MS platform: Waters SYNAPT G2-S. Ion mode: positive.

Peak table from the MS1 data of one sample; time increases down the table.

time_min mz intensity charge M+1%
2.38 225.109 2.5e4 - -
2.38 292.155 1.6e4 - -
2.38 326.193 1.4e4 - -
2.38 229.103 7.1e3 - -
2.38 342.188 7.0e3 - -
2.38 237.072 6.7e3 - -
2.38 158.059 6.4e3 - -
2.38 204.100 6.0e3 - -
2.38 359.128 5.5e3 - -
2.38 223.093 5.3e3 - -
2.38 308.147 5.1e3 - -
2.38 270.074 4.0e3 - -
2.38 328.115 3.4e3 - -
2.38 249.072 2.8e3 - -
2.38 247.093 2.2e3 - -
2.38 247.056 2.2e3 - -
2.46 302.194 7.2e4 1 16
2.46 152.070 9.5e3 - -
2.46 146.059 8.5e3 - -
2.46 162.054 8.0e3 - -
2.46 304.114 3.7e3 - -
2.46 174.053 3.7e3 - -
2.46 350.084 3.5e3 - -
2.46 309.128 3.4e3 - -
2.46 165.090 2.9e3 - -
2.52 239.088 1.7e4 - -
2.52 328.210 1.4e4 1 20
2.52 381.114 1.3e4 - -
2.52 260.184 9.9e3 - -
2.52 135.043 9.0e3 - -
2.52 205.084 7.6e3 - -
2.52 463.116 3.4e3 - -
2.52 269.134 3.3e3 - -
2.52 371.128 3.2e3 - -
2.52 279.084 3.2e3 - -
2.52 419.091 2.5e3 - -
2.52 455.159 2.1e3 - -
2.60 288.082 6.4e4 - -
2.60 211.143 1.3e4 - -
2.60 383.128 9.2e3 1 24
2.60 266.100 7.0e3 - -
2.60 355.097 4.3e3 - -
2.60 493.164 3.7e3 - -
2.60 346.128 2.8e3 - -
2.66 374.082 2.1e5 - -
2.66 130.064 6.8e4 1 9
2.66 199.020 6.5e4 - -
2.66 176.070 3.8e4 - -
2.66 260.088 6.5e3 - -
2.66 433.107 3.4e3 - -
2.66 249.074 3.2e3 - -
2.66 365.118 2.5e3 - -
2.66 373.144 2.5e3 - -
2.66 119.085 2.2e3 - -
2.74 206.079 5.5e3 - -
2.74 395.129 4.3e3 - -
2.80 519.215 7.3e4 - -
2.80 344.204 4.8e4 1 18
2.80 285.183 4.2e4 - -
2.80 148.075 2.0e4 - -
2.80 191.069 1.1e4 - -
2.80 221.077 8.5e3 - -
2.80 230.077 5.4e3 - -
2.80 194.078 4.2e3 - -
2.80 163.075 4.0e3 - -
2.80 296.148 4.0e3 - -
2.80 239.125 2.3e3 - -
2.80 191.104 2.2e3 - -
2.86 279.130 5.9e5 - -
2.86 257.148 3.4e5 - -
2.86 305.109 7.3e4 - -
2.86 240.121 3.7e4 - -
2.86 130.049 3.3e4 - -
2.86 407.092 2.0e4 - -
2.86 147.076 1.5e4 - -
2.86 129.066 1.2e4 - -
2.86 137.059 1.1e4 - -
2.86 262.104 1.0e4 - -
2.86 281.134 7.2e3 - -
2.86 307.114 3.5e3 - -
2.86 297.129 2.4e3 - -
2.94 483.143 9.2e3 - -
2.94 285.113 7.8e3 - -
2.94 207.099 7.3e3 - -
2.94 365.081 5.9e3 - -
2.94 265.104 3.0e3 - -
2.94 161.095 2.3e3 - -
2.94 189.090 2.3e3 - -
3.00 209.078 1.1e4 - -
3.00 239.088 8.4e3 - -
3.00 463.153 8.1e3 1 34
3.00 367.133 7.8e3 - -
3.00 123.080 7.6e3 - -
3.00 399.122 7.4e3 1 21
3.00 323.155 5.1e3 - -
3.00 151.075 5.0e3 - -
3.00 231.061 3.8e3 - -
3.00 304.152 3.4e3 - -
3.00 469.163 3.0e3 - -
3.08 191.069 3.5e4 - -
3.08 393.112 9.9e3 - -
3.08 163.074 4.2e3 - -
3.14 330.225 1.7e4 - -
3.14 291.129 1.1e4 - -
3.14 427.153 7.7e3 - -
3.14 225.109 6.1e3 - -
3.14 311.144 4.2e3 - -
3.14 269.148 4.1e3 - -
3.14 327.103 2.5e3 - -
3.14 388.163 2.4e3 - -
3.22 300.085 1.1e4 - -
3.22 130.065 5.7e3 - -
3.22 188.069 5.5e3 - -
3.22 253.103 2.7e3 - -
3.22 146.059 2.5e3 - -
3.27 346.220 5.7e4 - -
3.27 385.144 1.1e4 1 18
3.27 165.090 1.1e4 - -
3.27 473.195 7.6e3 - -
3.27 239.137 3.6e3 - -
3.27 409.143 2.7e3 - -
3.27 209.114 2.6e3 - -
3.27 273.165 2.2e3 - -
3.27 277.068 2.2e3 - -
3.33 135.043 9.0e3 1 12
3.33 411.195 4.3e3 - -
3.33 469.173 3.6e3 - -
3.33 429.182 2.5e3 - -
3.41 415.096 2.4e4 - -
3.41 221.077 1.5e4 - -
3.41 462.229 1.4e4 1 25
3.41 171.080 1.1e4 - -
3.41 337.087 8.1e3 - -
3.41 181.085 7.5e3 - -
3.41 135.080 4.0e3 - -
3.41 447.193 2.5e3 - -
3.47 349.087 7.1e4 - -
3.47 302.194 2.0e4 - -
3.47 391.096 1.6e4 - -
3.47 199.020 1.1e4 - -
3.47 151.075 7.0e3 - -
3.47 130.049 4.7e3 - -
3.47 225.108 4.0e3 - -
3.47 215.067 3.6e3 - -
3.47 304.155 3.1e3 - -
3.47 307.149 2.6e3 - -
3.47 129.067 2.3e3 - -
3.55 267.119 6.7e3 - -
3.61 483.142 2.6e4 1 20
3.61 130.065 1.0e4 - -
3.61 383.128 6.1e3 - -
3.61 477.131 5.4e3 - -
3.61 307.113 4.1e3 - -
3.61 497.122 3.8e3 - -
3.61 249.109 3.4e3 - -
3.61 499.111 2.9e3 - -
3.61 387.158 2.5e3 - -
3.61 255.118 2.3e3 - -
3.69 449.138 5.2e4 - -
3.69 415.096 4.0e4 1 20
3.69 171.079 1.1e4 - -
3.69 354.224 8.0e3 - -
3.69 233.115 6.0e3 - -
3.69 137.059 3.5e3 - -
3.75 131.048 5.3e4 - -
3.75 103.054 3.1e4 - -
3.75 481.126 5.7e3 - -
3.75 425.140 4.5e3 1 19
3.75 118.064 4.0e3 - -
3.75 421.107 3.7e3 - -
3.75 263.088 3.3e3 - -
3.75 269.133 2.3e3 - -
3.80 326.194 2.6e3 - -
3.88 399.158 4.1e3 - -
3.88 185.114 3.9e3 - -
4.02 509.158 3.3e4 - -
4.02 197.079 1.5e4 - -
4.02 328.209 1.1e4 - -
4.02 265.102 9.1e3 1 14
4.02 397.143 6.9e3 - -
4.02 333.128 5.3e3 - -
4.02 287.199 5.0e3 - -
4.02 221.114 2.8e3 - -
4.02 473.194 2.4e3 - -
4.08 306.135 8.7e3 - -
4.08 409.143 5.2e3 - -
4.16 369.149 2.0e5 1 14
4.16 519.215 1.6e4 - -
4.16 391.130 8.7e3 - -
4.16 311.146 8.5e3 - -
4.16 285.183 5.6e3 - -
4.16 193.119 3.5e3 - -
4.16 135.116 3.2e3 - -
4.16 172.975 3.1e3 - -
4.16 107.085 2.9e3 - -
4.16 385.143 2.4e3 - -
4.22 293.145 5.6e5 1 11
4.22 271.163 1.9e5 - -
4.22 429.169 7.0e4 1 19
4.22 130.065 4.7e4 - -
4.22 130.049 3.4e4 - -
4.22 254.137 2.3e4 - -
4.22 125.095 1.9e4 - -
4.22 129.065 1.9e4 - -
4.22 147.075 1.9e4 - -
4.22 315.126 1.8e4 - -
4.22 505.235 9.0e3 - -
4.22 265.120 9.0e3 - -
4.22 203.108 8.5e3 - -
4.22 185.022 8.3e3 - -
4.22 253.152 6.0e3 - -
4.22 155.059 4.7e3 - -
4.22 354.224 2.6e3 - -
4.22 273.168 2.6e3 - -
4.27 286.199 8.3e3 - -
4.27 221.076 3.0e3 - -
4.35 519.250 7.3e3 - -
4.35 223.071 7.3e3 - -
4.35 328.209 7.2e3 - -
4.35 253.140 4.1e3 - -
4.41 533.230 1.6e4 - -
4.55 330.225 1.4e5 - -
4.55 285.183 2.3e4 - -
4.69 413.138 5.0e3 - -
4.69 190.932 4.2e3 - -
4.69 385.144 4.1e3 - -
4.74 165.089 3.1e3 - -
4.82 286.199 1.9e6 - -
4.82 227.126 6.0e4 - -
4.82 249.108 8.7e3 - -
4.82 125.095 2.8e3 - -
4.82 333.128 2.5e3 - -
4.88 267.118 3.0e4 - -
4.88 151.075 4.5e3 - -
4.88 271.203 3.9e3 - -
4.88 283.083 3.3e3 - -
4.88 253.194 2.7e3 - -
4.96 330.225 8.0e4 - -
4.96 297.165 2.8e3 - -
5.02 195.911 3.8e3 - -
5.02 429.169 3.5e3 - -
5.02 137.987 3.3e3 - -
5.15 463.153 1.2e5 1 20
5.15 151.074 2.3e4 - -
5.15 247.131 7.9e3 - -
5.15 265.140 5.7e3 - -
5.15 485.136 4.3e3 - -
5.29 170.059 1.7e4 - -
5.29 245.078 5.8e3 - -
5.29 411.158 2.6e3 1 18
5.35 113.963 3.5e3 - -
5.42 286.199 4.1e4 1 14
5.42 371.164 5.1e3 - -
5.48 328.209 1.0e4 1 18
5.48 268.908 3.6e3 - -
5.56 451.154 5.3e3 - -
5.56 130.049 3.9e3 - -
5.62 222.108 1.2e4 - -
5.62 125.095 3.2e3 - -
5.68 453.065 2.3e3 - -
5.76 341.118 1.7e4 - -
5.76 199.020 5.7e3 - -
5.76 207.100 4.2e3 - -
5.76 249.110 3.2e3 - -
5.76 363.101 2.4e3 - -
5.81 285.183 7.6e4 - -
5.81 330.225 5.0e4 1 10
5.81 331.224 4.3e4 - -
5.81 565.256 4.2e4 - -
5.81 288.215 2.7e4 - -
5.81 521.221 2.0e4 - -
5.81 159.116 6.5e3 - -
5.81 450.172 5.8e3 - -
5.81 128.061 5.2e3 - -
5.81 143.085 4.7e3 - -
5.81 117.069 4.2e3 - -
5.81 298.199 3.9e3 - -
5.81 141.069 3.6e3 - -
5.81 157.100 3.3e3 - -
5.81 253.193 3.2e3 - -
5.81 469.199 3.1e3 - -
5.81 129.068 2.6e3 - -
5.81 115.054 2.5e3 - -
5.81 185.131 2.5e3 - -
5.81 328.210 2.5e3 - -
5.81 561.226 2.3e3 - -
5.90 463.153 3.5e4 - -
5.90 329.173 2.0e4 - -
5.90 151.075 1.1e4 - -
5.90 247.131 4.3e3 - -
5.90 440.164 3.8e3 - -
5.90 245.116 2.4e3 - -
5.90 485.136 2.2e3 - -
5.95 477.169 2.4e4 - -
5.95 165.090 8.3e3 - -
5.95 533.230 5.6e3 - -
5.95 253.141 5.0e3 - -
5.95 201.162 5.0e3 - -
5.95 308.184 4.8e3 - -
5.95 385.144 4.6e3 - -
5.95 314.218 4.3e3 - -
5.95 435.158 2.5e3 - -
6.04 310.199 2.5e6 1 16
6.04 229.085 6.6e4 - -
6.04 251.126 5.9e4 1 13
6.04 273.108 2.0e4 1 19
6.04 332.181 1.8e4 - -
6.04 431.185 1.1e4 1 19
6.04 131.085 6.0e3 - -
6.04 455.184 5.6e3 - -
6.04 324.179 4.2e3 - -
6.04 501.226 3.4e3 - -
6.04 204.085 3.3e3 - -
6.04 105.069 2.4e3 - -
6.04 299.198 2.3e3 - -
6.09 300.215 3.4e5 1 15
6.09 565.256 1.2e5 1 25
6.09 464.187 5.9e4 - -
6.09 563.241 3.2e4 1 29
6.09 347.219 2.4e4 - -
6.09 329.208 1.1e4 - -
6.09 507.253 9.4e3 - -
6.09 263.124 5.0e3 - -
6.09 247.092 4.2e3 - -
6.09 295.203 3.6e3 - -
6.09 317.146 3.1e3 - -
6.09 471.216 2.9e3 1 43
6.09 317.208 2.7e3 - -
6.15 330.225 1.5e4 - -
6.15 274.142 7.5e3 - -
6.15 291.118 5.4e3 - -
6.15 527.240 4.2e3 - -
6.15 318.208 3.5e3 - -
6.15 315.229 3.5e3 - -
6.15 449.175 2.9e3 - -
6.15 345.167 2.3e3 - -
6.23 457.200 4.2e4 - -
6.23 411.158 2.3e4 1 20
6.23 121.100 8.2e3 - -
6.23 398.250 8.0e3 - -
6.23 437.174 7.4e3 1 25
6.23 235.129 6.4e3 - -
6.23 473.165 6.1e3 - -
6.23 333.240 5.5e3 - -
6.23 409.143 4.7e3 - -
6.23 297.165 4.6e3 - -
6.23 217.030 4.4e3 - -
6.23 281.170 4.1e3 - -
6.23 223.167 4.1e3 - -
6.23 397.143 3.8e3 - -
6.23 281.134 3.4e3 - -
6.23 261.145 3.0e3 - -
6.23 145.100 2.2e3 - -
6.29 477.168 3.3e4 - -
6.29 505.235 3.1e4 1 25
6.29 461.173 2.4e4 - -
6.29 535.245 2.3e4 1 26
6.29 271.203 1.8e4 - -
6.29 253.193 1.5e4 - -
6.29 201.053 1.3e4 - -
6.29 165.090 1.2e4 - -
6.29 447.232 1.1e4 - -
6.29 288.157 1.1e4 - -
6.29 289.216 9.7e3 - -
6.29 490.259 9.1e3 - -
6.29 149.095 7.7e3 - -
6.29 285.180 5.6e3 - -
6.29 493.162 3.9e3 - -
6.29 151.111 3.0e3 - -
6.29 133.100 2.9e3 - -
6.29 123.116 2.8e3 - -
6.29 273.218 2.7e3 - -
6.29 229.140 2.7e3 - -
6.29 233.114 2.5e3 - -
6.29 259.130 2.3e3 - -
6.29 279.155 2.3e3 - -
6.37 312.214 2.2e5 1 16
6.37 253.141 7.6e3 - -
6.37 413.174 7.6e3 1 20
6.37 354.225 7.4e3 - -
6.37 204.086 7.3e3 - -
6.37 277.141 6.4e3 - -
6.37 439.154 4.0e3 - -
6.37 275.124 2.9e3 - -
6.37 237.145 2.6e3 - -
6.43 302.230 6.6e5 - -
6.43 356.240 1.4e5 1 20
6.43 287.198 4.2e4 - -
6.43 185.095 3.5e4 - -
6.43 389.119 2.9e4 - -
6.43 344.240 2.1e4 - -
6.43 199.020 4.7e3 - -
6.43 269.188 4.6e3 - -
6.43 481.200 3.9e3 - -
6.43 319.149 3.5e3 - -
6.43 293.134 3.4e3 - -
6.43 453.169 3.4e3 - -
6.43 550.265 3.4e3 - -
6.43 533.230 2.6e3 - -
6.43 152.061 2.3e3 - -
